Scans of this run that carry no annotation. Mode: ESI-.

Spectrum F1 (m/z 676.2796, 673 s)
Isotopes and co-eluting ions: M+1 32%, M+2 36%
- ++++ (> 50 %): 284.288,601.441,617.480

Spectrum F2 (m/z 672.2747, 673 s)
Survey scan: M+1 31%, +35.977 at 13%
- ++++ (> 50 %): 282.281
- ++ (4–15 %): 116.929,283.284
- + (≤ 4 %): 611.334

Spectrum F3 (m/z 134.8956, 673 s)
- ++++ (> 50 %): 134.894

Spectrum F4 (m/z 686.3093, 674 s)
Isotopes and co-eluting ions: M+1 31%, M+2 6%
- ++++ (> 50 %): 641.576
- +++ (15–50 %): 642.573
- ++ (4–15 %): 264.991,312.292,353.342

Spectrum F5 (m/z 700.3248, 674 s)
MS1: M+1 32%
- ++++ (> 50 %): 641.573
- +++ (15–50 %): 642.575
- ++ (4–15 %): 312.290,313.295

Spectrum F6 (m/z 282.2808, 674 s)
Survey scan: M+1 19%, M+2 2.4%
- ++++ (> 50 %): 282.253,282.283

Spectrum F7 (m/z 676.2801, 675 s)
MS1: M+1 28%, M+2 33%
- ++++ (> 50 %): 283.275,283.286

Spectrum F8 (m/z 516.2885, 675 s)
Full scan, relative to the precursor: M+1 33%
- ++++ (> 50 %): 353.345,473.384
- +++ (15–50 %): 139.043

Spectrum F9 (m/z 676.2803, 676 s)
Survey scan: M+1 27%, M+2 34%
- ++++ (> 50 %): 116.929,126.906,282.279,283.270,284.290,617.487

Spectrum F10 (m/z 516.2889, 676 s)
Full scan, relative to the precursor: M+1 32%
- ++++ (> 50 %): 116.928,436.267

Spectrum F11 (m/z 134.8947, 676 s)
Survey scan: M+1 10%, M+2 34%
- ++++ (> 50 %): 134.895

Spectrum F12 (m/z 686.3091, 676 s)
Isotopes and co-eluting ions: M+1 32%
- ++++ (> 50 %): 641.573
- +++ (15–50 %): 642.581
- ++ (4–15 %): 312.289,313.290,626.574
- + (≤ 4 %): 354.350

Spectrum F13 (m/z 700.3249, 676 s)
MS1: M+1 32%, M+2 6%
- ++++ (> 50 %): 641.574
- +++ (15–50 %): 312.292,642.577
- ++ (4–15 %): 313.294,476.277
- + (≤ 4 %): 496.286

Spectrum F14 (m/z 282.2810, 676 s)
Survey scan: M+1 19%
- ++++ (> 50 %): 281.251,282.278

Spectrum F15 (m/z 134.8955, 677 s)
- ++++ (> 50 %): 134.894
- +++ (15–50 %): 100.927

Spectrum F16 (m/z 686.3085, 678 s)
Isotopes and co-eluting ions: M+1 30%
- ++++ (> 50 %): 641.572
- +++ (15–50 %): 642.577
- ++ (4–15 %): 132.901,264.995,312.287,354.346,516.291,534.353,619.355

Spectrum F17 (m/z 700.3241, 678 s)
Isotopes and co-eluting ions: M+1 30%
- ++++ (> 50 %): 641.573
- +++ (15–50 %): 312.290,642.576
- ++ (4–15 %): 313.297
- + (≤ 4 %): 516.289

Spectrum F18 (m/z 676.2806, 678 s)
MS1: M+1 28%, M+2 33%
- ++++ (> 50 %): 254.986,284.259,284.288

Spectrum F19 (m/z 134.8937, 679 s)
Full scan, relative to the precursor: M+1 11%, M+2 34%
- ++++ (> 50 %): 134.895

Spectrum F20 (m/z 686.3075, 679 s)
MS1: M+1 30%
- ++++ (> 50 %): 641.573
- +++ (15–50 %): 642.574
- ++ (4–15 %): 312.287
- + (≤ 4 %): 354.351,357.278,358.288,391.022

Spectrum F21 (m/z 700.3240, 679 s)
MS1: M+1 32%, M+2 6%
- ++++ (> 50 %): 641.573
- +++ (15–50 %): 642.574
- ++ (4–15 %): 312.291
- + (≤ 4 %): 313.293

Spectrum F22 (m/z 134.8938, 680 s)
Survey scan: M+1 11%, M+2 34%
- ++++ (> 50 %): 134.895

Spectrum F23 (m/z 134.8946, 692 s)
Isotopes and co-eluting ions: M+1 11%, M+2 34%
- ++++ (> 50 %): 134.896

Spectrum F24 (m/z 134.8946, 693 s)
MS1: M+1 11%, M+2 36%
- ++++ (> 50 %): 134.894

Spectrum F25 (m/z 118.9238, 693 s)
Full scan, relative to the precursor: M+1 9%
- ++++ (> 50 %): 100.926,101.925,118.924

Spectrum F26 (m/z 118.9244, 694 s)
- ++++ (> 50 %): 100.926,118.925
- +++ (15–50 %): 101.930
- ++ (4–15 %): 101.923,102.929

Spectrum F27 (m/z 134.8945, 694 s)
- ++++ (> 50 %): 134.895

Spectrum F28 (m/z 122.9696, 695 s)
- ++++ (> 50 %): 122.970

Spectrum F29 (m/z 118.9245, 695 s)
- ++++ (> 50 %): 118.924
- +++ (15–50 %): 100.926
- ++ (4–15 %): 101.924

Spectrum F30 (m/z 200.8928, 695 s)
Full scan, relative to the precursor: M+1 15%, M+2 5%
- ++++ (> 50 %): 100.968,200.892

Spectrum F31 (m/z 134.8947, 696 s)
- ++++ (> 50 %): 134.895
- ++ (4–15 %): 100.927

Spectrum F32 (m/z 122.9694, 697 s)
- ++++ (> 50 %): 122.968

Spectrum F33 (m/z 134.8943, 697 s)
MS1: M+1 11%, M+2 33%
- ++++ (> 50 %): 134.894

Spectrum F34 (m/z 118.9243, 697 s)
- ++++ (> 50 %): 118.924
- +++ (15–50 %): 100.926
- ++ (4–15 %): 101.926,102.931

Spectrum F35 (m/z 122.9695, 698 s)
- ++++ (> 50 %): 122.967

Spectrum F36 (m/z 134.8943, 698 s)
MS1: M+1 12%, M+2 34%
- ++++ (> 50 %): 134.895
- ++ (4–15 %): 100.925,117.918

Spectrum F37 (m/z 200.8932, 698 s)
- ++++ (> 50 %): 100.968
- +++ (15–50 %): 200.894

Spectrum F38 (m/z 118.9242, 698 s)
- ++++ (> 50 %): 118.925
- +++ (15–50 %): 100.926
- ++ (4–15 %): 101.925

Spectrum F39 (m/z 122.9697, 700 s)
- ++++ (> 50 %): 122.969

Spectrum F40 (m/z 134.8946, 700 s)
- ++++ (> 50 %): 134.895
- +++ (15–50 %): 100.927

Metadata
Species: Asparagopsis taxiformis
Mass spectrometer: Bruker timsTOF
Sampling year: 2021
Material: gametophyte thalli
Time: Winter
This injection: month: 12
Study: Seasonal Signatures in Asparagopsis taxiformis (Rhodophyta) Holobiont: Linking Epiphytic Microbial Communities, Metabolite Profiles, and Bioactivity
